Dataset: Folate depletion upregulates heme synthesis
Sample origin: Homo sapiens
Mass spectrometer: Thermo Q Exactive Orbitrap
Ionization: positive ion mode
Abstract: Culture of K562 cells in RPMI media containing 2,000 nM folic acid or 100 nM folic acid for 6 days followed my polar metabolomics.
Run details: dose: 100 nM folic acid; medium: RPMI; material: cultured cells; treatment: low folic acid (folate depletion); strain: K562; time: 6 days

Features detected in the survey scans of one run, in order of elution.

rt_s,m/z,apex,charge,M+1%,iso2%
630,164.009,4.7e5,-,-,-
630,175.072,2.3e5,-,-,-
630,305.027,2.1e5,-,-,-
630,232.141,2.0e5,-,-,-
630,185.991,1.8e5,-,-,-
630,293.084,1.7e5,-,-,-
630,212.056,9.5e4,-,-,-
632,144.048,9.1e5,-,-,-
632,131.118,7.6e5,-,-,-
632,114.092,4.7e5,-,-,-
632,161.056,2.7e5,-,-,-
632,283.046,2.7e5,-,-,-
632,298.080,2.4e5,-,-,-
632,253.009,2.0e5,-,-,-
632,712.222,1.4e5,-,-,-
632,712.294,1.4e5,-,-,-
632,304.162,9.5e4,-,-,-
634,307.077,2.5e5,-,-,-
634,221.077,2.2e5,-,-,-
634,319.161,1.6e5,-,-,-
634,268.103,1.6e5,-,-,-
637,296.098,4.5e5,-,-,-
637,338.077,3.4e5,-,-,-
637,201.051,2.6e5,-,-,-
637,145.050,1.4e5,-,-,-
637,202.035,1.1e5,-,-,-
637,209.060,1.1e5,-,-,-
639,314.108,9.5e5,-,-,-
639,390.103,8.7e5,1,15,-
639,285.072,7.0e5,-,-,-
639,243.027,5.0e5,-,-,-
639,244.045,4.9e5,-,-,-
639,275.087,3.3e5,-,-,-
639,339.264,2.9e5,-,-,-
639,351.140,2.7e5,-,-,-
639,207.061,2.3e5,-,-,-
639,284.197,2.0e5,-,-,-
639,278.087,1.8e5,-,-,-
639,251.000,1.4e5,-,-,-
639,766.932,1.3e5,-,-,-
